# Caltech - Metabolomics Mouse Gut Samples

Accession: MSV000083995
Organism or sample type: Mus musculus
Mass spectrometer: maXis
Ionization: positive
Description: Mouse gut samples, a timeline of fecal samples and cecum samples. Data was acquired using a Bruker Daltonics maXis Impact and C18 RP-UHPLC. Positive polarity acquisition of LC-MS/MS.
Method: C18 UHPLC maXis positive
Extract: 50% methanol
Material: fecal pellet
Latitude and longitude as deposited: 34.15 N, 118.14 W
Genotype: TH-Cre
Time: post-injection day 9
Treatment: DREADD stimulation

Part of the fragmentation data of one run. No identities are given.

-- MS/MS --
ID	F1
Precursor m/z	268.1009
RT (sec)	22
110.036(60) | 134.061(42) | 135.032(251) | 137.048(92) | 152.058(1000) | 153.057(158)
166.099(39) | 179.045(49) | 198.981(34)

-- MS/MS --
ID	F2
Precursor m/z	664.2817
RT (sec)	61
96.044(39) | 126.057(138) | 186.075(71) | 200.090(57) | 218.104(107) | 435.160(49)
540.009(62) | 622.029(1000) | 623.042(112) | 624.035(47)

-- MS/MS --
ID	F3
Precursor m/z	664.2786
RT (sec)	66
126.055(79) | 144.066(45) | 176.093(82) | 186.077(73) | 200.093(125) | 218.069(58)
218.103(45) | 540.006(90) | 622.029(1000) | 623.030(151)

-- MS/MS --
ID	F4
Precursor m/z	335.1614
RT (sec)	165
116.071(54) | 135.056(179) | 173.069(52) | 235.109(837) | 236.114(198) | 238.129(115)
335.162(1000)

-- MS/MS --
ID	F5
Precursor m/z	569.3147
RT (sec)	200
86.098(25) | 171.084(15) | 245.120(18) | 313.177(13) | 553.199(14) | 569.315(1000)

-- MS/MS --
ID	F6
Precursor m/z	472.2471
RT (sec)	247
168.061(67) | 180.104(1000) | 181.106(57) | 182.109(58) | 303.172(168) | 304.178(81)
347.161(157) | 348.164(60) | 470.242(51)

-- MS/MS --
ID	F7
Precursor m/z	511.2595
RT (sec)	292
447.245(1000) | 465.261(693)

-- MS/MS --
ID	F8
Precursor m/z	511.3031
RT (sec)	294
447.243(27) | 511.303(1000)

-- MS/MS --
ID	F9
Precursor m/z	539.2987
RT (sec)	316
481.085(51) | 497.326(76) | 539.299(1000)

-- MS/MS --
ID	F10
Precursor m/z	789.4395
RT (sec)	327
313.052(38) | 331.068(322) | 481.365(113) | 789.439(1000)

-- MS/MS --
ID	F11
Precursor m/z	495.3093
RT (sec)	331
159.115(37) | 447.238(48) | 495.308(1000)

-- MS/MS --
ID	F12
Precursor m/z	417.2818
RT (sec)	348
107.087(15) | 119.086(133) | 120.089(17) | 135.080(24) | 417.283(1000)

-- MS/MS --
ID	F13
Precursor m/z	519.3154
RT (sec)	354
147.117(6) | 184.073(8) | 389.183(8) | 449.253(5) | 461.309(155) | 462.316(39)
463.321(8) | 517.345(5) | 519.314(1000)

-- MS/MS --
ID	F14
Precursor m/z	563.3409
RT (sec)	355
505.332(110) | 506.339(31) | 563.341(1000)

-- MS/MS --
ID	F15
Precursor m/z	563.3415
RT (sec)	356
505.332(104) | 506.341(35) | 563.340(1000)

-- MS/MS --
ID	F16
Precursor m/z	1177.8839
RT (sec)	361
339.270(63) | 357.280(1000) | 358.284(265) | 359.287(39) | 375.291(173) | 376.294(50)
785.592(122) | 786.595(69)

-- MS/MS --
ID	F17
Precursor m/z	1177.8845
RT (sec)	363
339.273(61) | 357.281(1000) | 358.284(276) | 359.285(43) | 373.276(47) | 374.277(30)
375.291(101) | 376.293(54) | 784.586(35) | 785.586(97) | 786.593(41)

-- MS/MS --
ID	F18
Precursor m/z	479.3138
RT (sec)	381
282.238(25) | 405.160(40) | 479.313(1000)

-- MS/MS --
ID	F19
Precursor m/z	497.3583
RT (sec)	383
107.087(42) | 109.102(46) | 135.118(58) | 147.119(110) | 149.132(44) | 173.135(39)
184.074(112) | 189.168(88) | 203.178(47) | 263.206(40) | 421.341(63) | 439.358(61)
495.307(1000) | 497.361(677)

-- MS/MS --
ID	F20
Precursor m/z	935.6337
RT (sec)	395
467.312(40) | 476.275(39) | 479.314(1000) | 480.319(179) | 481.328(42) | 483.350(160)

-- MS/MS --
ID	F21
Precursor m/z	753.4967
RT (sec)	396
753.309(9) | 753.498(1000)

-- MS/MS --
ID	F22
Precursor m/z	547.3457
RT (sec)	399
489.342(110) | 490.344(33) | 501.298(6) | 547.346(1000)

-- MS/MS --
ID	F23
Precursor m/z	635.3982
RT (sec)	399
577.390(51) | 635.397(1000)

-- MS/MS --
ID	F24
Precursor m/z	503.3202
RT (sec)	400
445.317(167) | 446.325(42) | 503.319(1000)

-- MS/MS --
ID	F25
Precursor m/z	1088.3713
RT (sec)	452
467.351(792) | 468.356(252) | 469.359(41) | 644.014(1000) | 645.008(123)

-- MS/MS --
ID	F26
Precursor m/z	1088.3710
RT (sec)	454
465.338(73) | 467.350(581) | 468.351(173) | 469.353(49) | 644.008(1000) | 645.015(146)
646.015(45)

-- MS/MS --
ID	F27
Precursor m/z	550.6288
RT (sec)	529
90.980(61) | 298.342(55) | 550.630(1000)

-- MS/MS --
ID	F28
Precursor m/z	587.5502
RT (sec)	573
587.444(30) | 587.549(1000)

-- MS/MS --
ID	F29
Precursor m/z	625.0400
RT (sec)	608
477.990(54) | 540.006(130) | 558.017(42) | 622.028(1000) | 623.031(201)

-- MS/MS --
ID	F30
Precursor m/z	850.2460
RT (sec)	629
223.065(302) | 281.051(194) | 299.063(294) | 341.020(198) | 355.072(1000) | 356.072(356)
357.069(297) | 359.028(238) | 360.032(119) | 361.029(109) | 371.105(337) | 429.092(221)
430.090(144) | 445.119(136)

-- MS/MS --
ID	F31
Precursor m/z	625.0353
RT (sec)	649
477.990(41) | 540.006(127) | 558.016(42) | 622.029(1000) | 623.032(188)

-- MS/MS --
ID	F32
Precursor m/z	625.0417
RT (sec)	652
477.990(46) | 540.007(122) | 558.018(42) | 622.029(1000) | 623.032(203)

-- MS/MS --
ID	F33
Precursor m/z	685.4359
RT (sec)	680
520.264(13) | 685.435(1000)

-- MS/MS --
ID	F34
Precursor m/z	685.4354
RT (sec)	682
559.514(6) | 685.435(1000)

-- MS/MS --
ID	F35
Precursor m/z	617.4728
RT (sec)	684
331.949(40) | 351.967(49) | 393.969(38) | 455.985(48) | 475.997(78) | 477.990(55)
540.004(286) | 558.010(113) | 559.520(1000) | 560.525(447) | 561.521(108) | 615.576(47)

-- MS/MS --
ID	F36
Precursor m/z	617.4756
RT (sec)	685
125.992(43) | 193.084(39) | 290.927(44) | 311.944(73) | 393.973(71) | 455.987(80)
475.991(62) | 477.987(119) | 540.004(187) | 558.018(73) | 559.517(1000) | 560.520(271)
615.594(60)
